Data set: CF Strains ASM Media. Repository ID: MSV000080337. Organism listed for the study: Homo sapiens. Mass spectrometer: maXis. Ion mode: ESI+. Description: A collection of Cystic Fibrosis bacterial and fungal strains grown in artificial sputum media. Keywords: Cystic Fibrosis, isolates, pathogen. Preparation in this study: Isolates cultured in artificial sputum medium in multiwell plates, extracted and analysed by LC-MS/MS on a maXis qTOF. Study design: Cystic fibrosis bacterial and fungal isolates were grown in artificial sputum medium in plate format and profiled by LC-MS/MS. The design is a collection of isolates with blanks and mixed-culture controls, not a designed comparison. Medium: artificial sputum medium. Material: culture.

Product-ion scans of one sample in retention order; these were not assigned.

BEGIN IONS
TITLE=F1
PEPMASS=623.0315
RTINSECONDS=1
623.033 999
540.004 835
413.979 462
477.991 455
475.999 424
393.974 388
558.020 335
541.006 332
415.975 327
455.991 235
END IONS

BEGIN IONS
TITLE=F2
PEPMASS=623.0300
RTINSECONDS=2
540.003 999
623.033 993
558.013 634
413.976 425
477.990 408
559.018 289
373.969 260
475.988 255
329.961 215
546.228 204
END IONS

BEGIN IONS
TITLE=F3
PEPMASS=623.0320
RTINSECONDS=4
623.040 999
540.009 621
558.017 548
477.985 445
393.971 404
289.945 363
311.948 354
391.983 343
457.995 217
475.987 211
END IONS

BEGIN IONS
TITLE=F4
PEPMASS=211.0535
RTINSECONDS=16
168.044 999
211.055 394
196.033 300
183.061 292
167.034 124
169.044 120
197.038 86
182.055 73
129.051 68
172.038 68
END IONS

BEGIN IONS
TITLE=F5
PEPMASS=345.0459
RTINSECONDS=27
152.058 999
135.032 307
136.065 167
153.040 101
128.048 93
81.036 86
110.036 64
135.056 60
98.987 58
110.076 57
END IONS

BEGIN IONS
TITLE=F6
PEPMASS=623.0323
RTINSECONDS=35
540.009 999
623.031 776
558.014 409
477.988 356
125.991 301
621.265 221
455.995 218
413.986 199
170.967 196
287.954 196
END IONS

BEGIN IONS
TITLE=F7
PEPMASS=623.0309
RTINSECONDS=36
540.009 999
623.031 634
331.953 357
477.990 240
558.017 215
541.012 183
393.970 160
398.150 154
256.954 150
289.942 138
END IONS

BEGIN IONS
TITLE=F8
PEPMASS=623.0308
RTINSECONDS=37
623.028 999
540.005 887
413.981 523
477.991 425
541.014 382
455.996 307
475.997 267
287.951 241
457.986 238
267.928 204
END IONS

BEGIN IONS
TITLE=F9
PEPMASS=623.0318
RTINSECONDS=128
623.032 999
540.005 567
477.991 398
558.013 304
413.984 264
415.973 243
393.971 239
541.030 161
259.292 157
512.543 144
END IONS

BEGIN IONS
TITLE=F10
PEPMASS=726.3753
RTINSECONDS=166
455.223 999
726.373 501
456.224 282
325.186 223
438.197 216
358.171 175
708.368 149
495.254 133
156.093 128
163.068 128
END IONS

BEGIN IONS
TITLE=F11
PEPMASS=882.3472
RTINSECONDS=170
621.235 999
882.350 446
622.242 430
213.090 271
328.113 225
415.152 203
676.256 160
120.081 151
423.207 125
603.222 120
END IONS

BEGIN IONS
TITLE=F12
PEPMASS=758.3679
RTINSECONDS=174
430.194 999
758.368 334
431.193 293
297.157 290
269.163 211
741.353 208
245.076 160
570.253 155
262.103 151
588.268 148
END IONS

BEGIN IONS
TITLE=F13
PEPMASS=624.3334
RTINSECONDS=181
622.029 999
540.007 214
475.995 121
155.084 118
477.984 104
217.116 101
524.193 93
558.021 90
540.091 86
622.223 83
END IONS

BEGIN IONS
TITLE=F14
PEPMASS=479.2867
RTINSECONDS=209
120.082 999
185.165 385
267.136 336
86.099 315
249.124 230
219.149 226
233.164 160
115.093 155
250.105 140
247.150 132
END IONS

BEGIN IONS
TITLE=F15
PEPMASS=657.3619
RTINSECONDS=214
300.155 999
326.172 257
203.107 218
227.105 215
455.248 214
657.357 195
217.135 152
441.239 149
245.130 139
282.145 132
END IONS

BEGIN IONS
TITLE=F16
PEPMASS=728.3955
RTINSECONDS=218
371.194 999
728.397 285
245.132 283
274.140 281
217.140 229
146.921 185
245.060 180
173.131 175
446.313 175
678.266 175
END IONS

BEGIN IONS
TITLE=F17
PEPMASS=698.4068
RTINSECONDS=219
373.169 999
213.088 516
213.161 272
374.181 214
284.127 180
401.176 160
486.265 149
487.245 128
284.159 125
185.166 122
END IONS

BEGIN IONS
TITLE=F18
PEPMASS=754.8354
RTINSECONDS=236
443.252 999
641.310 811
613.321 362
298.175 283
213.086 233
443.333 204
249.110 199
528.223 199
477.215 186
751.387 186
END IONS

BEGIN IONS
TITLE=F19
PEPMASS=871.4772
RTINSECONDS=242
443.252 999
871.476 602
444.253 243
326.173 241
213.090 205
641.308 127
556.349 107
755.406 96
411.220 94
736.379 89
END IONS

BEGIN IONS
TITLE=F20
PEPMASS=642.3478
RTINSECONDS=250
300.156 999
203.106 257
199.180 149
217.121 109
183.151 102
301.160 101
200.184 93
548.246 82
274.146 81
159.089 72
END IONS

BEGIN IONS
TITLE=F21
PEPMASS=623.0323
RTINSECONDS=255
623.030 999
540.004 839
477.993 587
475.991 550
393.973 310
188.961 299
541.015 299
355.202 263
413.986 263
287.149 259
END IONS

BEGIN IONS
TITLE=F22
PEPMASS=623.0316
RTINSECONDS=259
623.030 999
540.005 847
558.012 497
455.986 384
413.982 364
477.985 338
393.978 327
607.960 291
331.951 265
307.680 231
END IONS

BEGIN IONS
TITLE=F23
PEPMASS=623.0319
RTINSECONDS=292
623.029 999
540.006 622
455.989 314
558.012 246
477.991 241
475.999 198
551.178 186
467.466 178
269.939 168
341.020 168
END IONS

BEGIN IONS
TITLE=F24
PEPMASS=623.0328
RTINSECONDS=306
623.031 999
540.009 844
558.016 487
475.996 454
477.989 439
584.883 406
415.969 321
393.973 310
351.962 306
245.938 262
END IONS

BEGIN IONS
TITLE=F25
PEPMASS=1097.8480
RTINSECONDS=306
540.916 999
542.911 650
562.895 413
538.918 391
560.899 381
541.916 246
539.916 115
561.906 95
564.900 86
563.893 84
END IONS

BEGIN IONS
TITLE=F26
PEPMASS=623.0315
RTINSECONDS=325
540.005 999
623.033 942
415.970 913
558.024 397
541.011 339
291.935 325
359.139 315
442.947 306
332.996 301
170.079 296
END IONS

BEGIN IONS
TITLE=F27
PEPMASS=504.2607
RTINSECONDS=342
409.161 999
410.164 412
118.089 243
105.072 200
259.087 177
409.234 142
329.126 138
255.046 132
410.232 132
359.128 126
END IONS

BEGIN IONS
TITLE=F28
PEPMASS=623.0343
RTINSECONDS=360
623.030 999
540.003 831
393.977 564
413.976 494
455.992 415
477.994 405
558.011 376
333.947 366
412.295 356
168.009 351
END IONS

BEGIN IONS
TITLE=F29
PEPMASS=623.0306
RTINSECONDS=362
540.006 999
623.032 803
558.012 547
477.997 498
393.967 361
541.015 266
329.952 249
432.942 245
544.196 224
125.998 221
END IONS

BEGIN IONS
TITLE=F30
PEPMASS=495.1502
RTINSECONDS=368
437.194 999
438.199 562
439.203 232
98.981 177
343.329 168
179.026 163
319.088 158
303.124 142
440.194 140
132.005 129
END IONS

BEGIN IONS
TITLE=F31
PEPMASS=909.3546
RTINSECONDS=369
437.193 999
495.157 282
438.200 269
494.130 117
239.983 107
495.062 99
439.205 97
234.990 92
830.970 91
591.893 89
END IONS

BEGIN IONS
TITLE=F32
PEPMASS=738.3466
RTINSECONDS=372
437.193 999
438.199 366
437.267 98
439.205 88
416.110 78
102.068 77
223.007 67
184.115 66
644.018 66
431.103 62
END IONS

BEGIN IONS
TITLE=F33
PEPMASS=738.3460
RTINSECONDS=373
437.192 999
438.197 379
437.039 80
314.989 62
303.133 59
155.036 57
234.229 57
644.021 56
408.875 54
439.215 53
END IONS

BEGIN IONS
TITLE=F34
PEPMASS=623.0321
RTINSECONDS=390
540.006 999
623.032 755
322.272 614
393.968 495
558.006 294
493.998 257
292.863 244
477.997 235
542.004 219
437.196 216
END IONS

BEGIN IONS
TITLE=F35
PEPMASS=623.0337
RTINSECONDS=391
623.031 999
322.270 816
540.013 751
477.984 403
351.961 338
478.690 333
311.945 286
580.459 286
436.178 263
308.936 249
END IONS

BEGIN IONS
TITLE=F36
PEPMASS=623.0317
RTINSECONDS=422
539.998 999
623.033 616
477.997 298
602.020 292
413.975 283
558.022 212
214.161 209
541.012 206
124.943 195
467.242 195
END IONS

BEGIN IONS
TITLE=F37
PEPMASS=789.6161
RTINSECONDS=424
184.075 999
185.079 280
81.076 106
421.234 102
605.546 102
648.632 98
606.551 90
371.176 87
749.362 87
490.025 82
END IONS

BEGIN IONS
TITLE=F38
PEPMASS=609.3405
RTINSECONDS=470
609.339 999
123.119 95
154.080 91
142.951 90
184.078 87
337.264 87
298.276 86
434.267 86
351.255 84
104.110 82
END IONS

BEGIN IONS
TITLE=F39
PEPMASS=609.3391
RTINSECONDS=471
609.342 999
184.074 187
125.001 82
121.034 79
233.071 72
235.142 69
269.163 66
307.216 65
492.942 65
104.107 64
END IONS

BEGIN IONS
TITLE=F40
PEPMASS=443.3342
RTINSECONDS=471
443.335 999
340.316 130
154.077 118
368.333 118
110.109 116
265.940 114
196.882 112
414.267 112
234.183 108
399.258 108
END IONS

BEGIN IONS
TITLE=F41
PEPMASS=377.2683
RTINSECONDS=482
377.274 999
133.104 967
95.085 733
203.180 714
117.073 675
182.083 623
131.087 610
103.058 493
148.126 460
142.082 454
END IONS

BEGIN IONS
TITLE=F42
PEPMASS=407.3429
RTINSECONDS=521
407.344 999
264.267 285
184.074 234
86.098 220
213.037 136
99.049 134
91.056 130
405.386 121
202.005 119
196.102 117
END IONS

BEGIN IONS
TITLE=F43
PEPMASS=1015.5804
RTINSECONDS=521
659.286 999
660.288 432
379.281 252
380.286 174
381.285 127
204.084 107
659.365 103
451.168 95
484.891 90
87.042 87
END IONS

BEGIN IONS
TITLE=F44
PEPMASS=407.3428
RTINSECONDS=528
407.342 999
184.075 695
264.269 479
185.078 95
405.305 95
79.056 77
95.089 71
375.366 68
120.085 65
156.142 64
END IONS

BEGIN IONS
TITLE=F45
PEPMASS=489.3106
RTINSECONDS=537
489.309 999
180.078 143
283.144 139
444.336 139
419.254 136
320.122 134
121.100 128
127.116 122
151.077 120
487.270 103
END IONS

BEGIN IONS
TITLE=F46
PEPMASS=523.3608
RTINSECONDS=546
211.097 999
523.361 494
398.238 237
239.239 234
217.212 227
313.270 221
336.269 221
163.152 214
83.054 210
512.018 210
END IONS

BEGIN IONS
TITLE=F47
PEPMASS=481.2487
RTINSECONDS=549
481.248 999
425.187 143
245.151 139
276.083 123
365.161 102
79.060 99
226.253 99
126.953 97
149.095 94
428.508 91
END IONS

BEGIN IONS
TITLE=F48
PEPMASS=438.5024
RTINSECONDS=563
438.502 999
109.104 145
138.148 121
111.077 116
184.069 114
177.108 112
383.182 105
169.101 103
200.201 94
407.262 89
END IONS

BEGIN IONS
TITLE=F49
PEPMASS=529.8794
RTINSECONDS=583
190.903 999
133.090 975
527.378 860
255.157 655
307.307 606
166.092 598
127.112 565
117.096 549
156.080 540
265.176 540
END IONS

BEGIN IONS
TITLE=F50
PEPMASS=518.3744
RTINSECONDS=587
361.194 999
417.254 364
305.130 242
473.312 179
362.197 145
418.259 143
249.064 127
474.315 123
515.352 112
515.437 85
END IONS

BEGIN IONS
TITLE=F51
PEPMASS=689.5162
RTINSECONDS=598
689.514 999
184.074 133
132.097 93
687.485 88
87.042 86
108.083 86
686.432 86
49.976 85
515.320 82
269.140 81
END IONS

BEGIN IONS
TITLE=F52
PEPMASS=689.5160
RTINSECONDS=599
689.514 999
686.440 190
111.083 111
687.487 111
419.238 106
125.063 105
339.279 95
252.285 77
258.103 77
117.091 76
END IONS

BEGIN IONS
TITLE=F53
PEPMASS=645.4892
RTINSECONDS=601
645.490 999
95.085 133
262.181 126
205.108 123
372.226 118
543.436 112
643.458 112
250.259 109
185.085 107
236.232 105
END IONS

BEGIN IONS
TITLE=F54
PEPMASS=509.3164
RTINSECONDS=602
509.314 999
507.566 134
506.530 129
184.088 114
99.082 112
235.143 107
129.151 104
119.085 102
358.311 99
393.019 97
END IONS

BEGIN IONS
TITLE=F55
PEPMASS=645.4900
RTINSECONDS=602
645.491 999
504.427 183
157.123 162
264.268 154
261.953 126
331.247 120
265.265 116
624.442 116
643.476 114
255.234 112
END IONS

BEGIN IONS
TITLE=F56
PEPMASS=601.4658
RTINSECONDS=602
601.467 999
149.102 74
309.290 72
492.551 71
247.206 70
135.091 66
215.161 66
244.168 66
445.822 66
522.584 66
END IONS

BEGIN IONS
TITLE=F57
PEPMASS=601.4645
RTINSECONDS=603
601.464 999
264.177 116
179.071 104
284.290 93
133.088 91
512.625 91
369.795 87
375.212 87
180.049 84
311.297 84
END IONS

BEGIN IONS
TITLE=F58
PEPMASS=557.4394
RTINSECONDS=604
557.437 999
184.082 81
437.405 72
457.284 72
555.386 70
345.159 69
231.212 65
368.051 65
536.881 62
541.418 61
END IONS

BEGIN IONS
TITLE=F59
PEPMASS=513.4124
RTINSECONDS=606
513.413 999
511.559 301
510.556 178
283.255 126
186.106 107
97.002 104
239.187 96
289.177 93
134.090 90
411.269 87
END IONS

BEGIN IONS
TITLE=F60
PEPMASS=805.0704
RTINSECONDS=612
184.075 999
186.122 313
215.147 286
745.466 179
291.220 170
367.273 167
349.257 165
117.093 162
234.179 141
389.252 130
END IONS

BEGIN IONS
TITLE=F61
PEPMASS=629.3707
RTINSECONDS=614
629.370 999
208.038 150
340.289 145
242.279 141
607.459 136
211.172 131
446.820 131
373.031 129
231.112 127
153.092 125
END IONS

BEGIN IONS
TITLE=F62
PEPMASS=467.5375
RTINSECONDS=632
467.542 999
322.350 231
326.305 227
242.286 162
81.082 113
425.300 101
291.236 96
188.148 90
83.088 89
214.217 89
END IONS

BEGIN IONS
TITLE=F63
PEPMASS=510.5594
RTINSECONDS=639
508.581 999
510.556 441
254.286 231
283.268 210
254.247 204
133.089 164
151.150 155
494.944 149
256.262 147
283.315 147
END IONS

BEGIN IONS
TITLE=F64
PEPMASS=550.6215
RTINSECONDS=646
550.624 999
284.295 219
224.157 177
200.831 173
254.282 156
83.086 144
139.072 142
298.341 142
163.149 140
275.160 140
END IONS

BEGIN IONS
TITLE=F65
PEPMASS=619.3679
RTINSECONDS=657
619.367 999
415.966 480
616.583 437
117.878 382
282.279 382
434.172 371
607.147 349
95.089 344
617.465 333
539.997 328
END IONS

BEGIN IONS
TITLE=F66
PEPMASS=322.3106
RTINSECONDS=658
322.311 999
110.063 314
124.078 100
320.297 86
84.046 85
97.054 72
171.089 69
306.242 67
231.137 62
99.067 60
END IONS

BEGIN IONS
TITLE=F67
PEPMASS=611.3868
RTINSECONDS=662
609.340 999
145.091 254
611.390 202
190.898 150
473.029 146
395.348 144
609.530 141
480.518 139
269.101 137
203.131 135
END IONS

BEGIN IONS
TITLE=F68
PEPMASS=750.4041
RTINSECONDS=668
709.381 999
710.386 493
711.378 346
712.382 294
184.077 177
593.510 133
709.446 133
748.577 124
629.493 122
691.448 112
END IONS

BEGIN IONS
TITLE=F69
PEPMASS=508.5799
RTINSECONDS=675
508.581 999
506.339 189
458.076 123
228.247 120
179.100 116
283.191 115
377.815 115
158.816 113
282.275 108
334.812 104
END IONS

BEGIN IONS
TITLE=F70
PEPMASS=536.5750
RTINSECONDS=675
282.279 999
536.578 662
284.299 472
299.311 437
281.299 251
300.312 235
268.306 181
135.121 167
518.334 165
139.098 158
END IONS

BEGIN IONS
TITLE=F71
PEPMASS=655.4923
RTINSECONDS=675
655.492 999
165.141 142
574.912 133
282.827 125
311.299 123
176.073 121
264.274 121
330.664 121
123.079 119
455.400 119
END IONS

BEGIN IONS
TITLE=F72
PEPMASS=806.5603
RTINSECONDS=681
184.074 999
621.480 188
752.990 148
806.564 129
621.557 123
187.129 117
206.896 115
747.599 113
265.137 108
607.494 108
END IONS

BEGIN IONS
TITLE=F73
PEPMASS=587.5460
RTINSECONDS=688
587.548 999
584.417 150
545.012 125
585.481 125
549.001 117
184.890 110
202.174 110
270.989 106
419.316 101
261.104 97
END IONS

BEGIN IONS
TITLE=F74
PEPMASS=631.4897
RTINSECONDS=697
631.488 999
629.368 318
629.477 204
570.354 166
319.261 152
498.017 152
123.123 145
586.523 142
219.126 138
454.306 138
END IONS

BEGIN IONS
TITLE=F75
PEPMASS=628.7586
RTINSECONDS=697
233.177 999
591.487 739
313.277 724
314.280 535
186.127 496
375.250 496
285.255 488
322.192 488
353.280 480
341.288 448
END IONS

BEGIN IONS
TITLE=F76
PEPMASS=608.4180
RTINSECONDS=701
608.416 999
605.588 127
264.267 117
559.873 102
526.388 99
219.055 98
340.355 98
299.306 95
207.108 93
276.986 92
END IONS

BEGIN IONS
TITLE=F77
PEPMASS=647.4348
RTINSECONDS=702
608.417 999
647.430 281
264.270 242
609.425 203
645.521 196
624.425 161
243.283 143
184.990 138
133.086 134
578.529 134
END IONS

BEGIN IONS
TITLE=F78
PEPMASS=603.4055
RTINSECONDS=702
603.407 999
601.528 188
472.979 136
217.127 132
234.022 130
173.021 127
225.098 121
541.055 121
355.141 114
601.491 112
END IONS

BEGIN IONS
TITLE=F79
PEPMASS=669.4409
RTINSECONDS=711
669.444 999
95.091 226
87.061 220
309.347 220
353.325 198
233.185 190
667.411 182
633.520 176
355.278 173
634.538 157
END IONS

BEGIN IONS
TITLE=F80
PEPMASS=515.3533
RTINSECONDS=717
515.356 999
283.265 420
470.313 194
513.566 152
269.248 143
257.265 136
248.094 134
469.310 131
176.065 129
513.478 129
END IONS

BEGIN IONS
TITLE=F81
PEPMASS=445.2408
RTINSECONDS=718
445.241 999
399.232 340
443.294 246
341.198 202
343.233 144
296.196 137
357.182 133
400.689 133
263.231 131
171.008 126
END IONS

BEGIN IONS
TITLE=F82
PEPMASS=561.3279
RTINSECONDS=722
561.331 999
559.382 608
559.526 402
457.284 194
559.637 165
133.966 156
357.045 134
82.951 130
139.036 127
275.152 125
END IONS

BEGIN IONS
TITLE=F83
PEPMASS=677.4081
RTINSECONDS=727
677.409 999
292.299 313
675.514 282
173.155 233
459.758 220
370.342 214
87.046 211
518.538 192
619.503 189
674.673 177
END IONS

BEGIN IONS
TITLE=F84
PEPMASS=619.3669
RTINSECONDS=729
619.363 999
615.586 285
616.569 246
540.009 202
565.376 167
617.471 160
617.533 141
107.969 132
617.669 132
174.145 130
END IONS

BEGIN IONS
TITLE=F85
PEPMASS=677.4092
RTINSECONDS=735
677.406 999
675.519 201
675.654 161
619.373 153
170.964 131
412.229 129
619.518 117
252.264 115
310.317 109
674.661 107
END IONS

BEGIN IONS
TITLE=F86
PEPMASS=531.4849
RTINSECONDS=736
531.483 999
528.543 212
149.128 179
304.008 176
176.973 168
226.958 163
229.793 160
509.298 160
158.966 155
258.175 149
END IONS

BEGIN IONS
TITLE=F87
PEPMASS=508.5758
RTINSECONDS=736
508.581 999
282.276 354
282.316 186
283.258 173
271.283 160
254.248 155
339.930 127
109.104 126
310.308 119
192.841 118
END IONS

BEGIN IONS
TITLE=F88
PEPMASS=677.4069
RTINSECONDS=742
677.405 999
309.279 306
631.396 211
226.972 208
97.104 193
255.068 184
627.858 178
146.067 175
337.239 175
371.164 158
END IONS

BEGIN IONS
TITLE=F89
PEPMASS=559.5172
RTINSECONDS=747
559.518 999
515.326 258
457.265 174
368.150 166
146.969 163
557.474 160
360.350 157
515.416 144
556.381 144
283.155 141
END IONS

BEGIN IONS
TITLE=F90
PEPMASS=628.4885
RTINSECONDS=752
560.504 999
561.504 334
562.516 177
497.359 137
311.312 121
626.288 118
211.203 116
582.292 116
579.930 112
332.124 111
END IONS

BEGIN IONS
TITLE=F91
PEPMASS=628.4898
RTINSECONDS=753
560.505 999
561.511 342
562.504 152
626.421 90
132.100 87
201.901 86
433.279 81
224.235 75
46.058 74
492.564 74
END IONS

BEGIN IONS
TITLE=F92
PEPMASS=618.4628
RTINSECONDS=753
560.497 999
561.499 312
616.585 190
540.034 157
90.977 155
397.351 152
615.576 152
174.150 136
336.335 136
232.981 129
END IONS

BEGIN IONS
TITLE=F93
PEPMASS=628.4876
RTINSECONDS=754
560.500 999
561.503 387
562.503 131
611.431 57
625.206 52
520.581 51
117.094 50
196.113 50
278.246 49
240.091 48
END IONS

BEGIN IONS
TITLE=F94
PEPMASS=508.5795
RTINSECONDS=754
508.575 999
256.261 203
256.290 150
506.567 146
492.541 137
259.289 132
282.316 131
284.294 114
404.370 114
226.236 112
END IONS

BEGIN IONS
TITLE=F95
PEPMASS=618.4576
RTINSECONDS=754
560.497 999
615.585 259
561.502 205
109.104 115
573.349 108
616.579 101
350.304 97
155.007 83
363.333 83
184.890 76
END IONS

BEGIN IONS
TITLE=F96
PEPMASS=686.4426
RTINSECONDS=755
560.500 999
561.503 500
158.969 176
317.203 173
683.570 162
127.150 158
221.135 145
649.393 136
87.046 134
561.738 134
END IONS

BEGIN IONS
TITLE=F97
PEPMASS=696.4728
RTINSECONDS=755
560.502 999
561.502 599
562.509 250
639.487 226
694.624 125
560.616 119
649.434 117
640.510 114
117.091 110
429.290 102
END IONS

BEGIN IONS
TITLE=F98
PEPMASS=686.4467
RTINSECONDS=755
560.499 999
561.502 386
111.083 131
560.559 122
157.123 112
69.023 110
364.994 107
562.507 100
177.114 86
311.293 86
END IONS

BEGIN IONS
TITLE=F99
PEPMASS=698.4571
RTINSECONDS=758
560.502 999
561.507 364
562.516 211
203.129 157
426.447 144
258.168 138
698.466 132
410.491 130
695.624 127
83.103 123
END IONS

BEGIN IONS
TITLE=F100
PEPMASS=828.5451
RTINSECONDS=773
166.098 999
167.102 256
125.090 149
165.112 141
124.086 127
264.270 116
82.947 97
613.467 92
162.112 81
164.095 81
END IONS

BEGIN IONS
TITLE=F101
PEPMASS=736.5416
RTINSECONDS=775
164.013 999
597.477 940
608.397 862
551.337 745
80.950 646
216.928 627
663.439 627
594.558 617
583.467 597
685.483 558
END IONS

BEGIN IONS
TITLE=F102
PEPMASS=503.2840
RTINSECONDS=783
503.282 999
457.284 154
399.243 132
206.897 100
213.107 87
160.034 86
216.177 83
256.258 83
198.095 80
473.301 78
END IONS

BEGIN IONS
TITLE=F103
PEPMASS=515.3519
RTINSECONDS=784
515.353 999
512.506 195
462.503 171
363.787 166
512.553 154
513.510 154
513.413 145
320.222 140
283.265 138
171.094 133
END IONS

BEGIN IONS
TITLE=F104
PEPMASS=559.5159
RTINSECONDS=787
559.516 999
216.923 465
356.950 400
515.316 331
239.091 321
557.558 292
325.107 282
296.911 277
457.267 267
303.157 262
END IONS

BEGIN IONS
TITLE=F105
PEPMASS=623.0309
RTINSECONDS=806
477.987 999
623.030 999
540.004 710
476.002 487
413.971 457
558.015 406
294.839 380
100.000 360
267.938 350
331.959 350
END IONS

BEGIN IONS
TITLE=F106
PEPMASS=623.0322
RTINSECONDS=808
623.025 999
540.007 972
476.001 276
415.969 228
455.987 225
331.957 212
457.974 204
252.271 187
436.984 187
349.967 182
END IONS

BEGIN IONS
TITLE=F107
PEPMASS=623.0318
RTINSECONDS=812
540.004 999
623.032 941
477.993 324
558.015 310
248.896 235
413.978 235
244.012 207
331.952 197
541.022 187
482.687 180
END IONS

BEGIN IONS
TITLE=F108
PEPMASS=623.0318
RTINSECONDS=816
540.005 999
623.034 862
393.971 544
477.989 465
475.997 388
541.004 333
558.017 324
331.951 275
540.089 248
471.259 245
END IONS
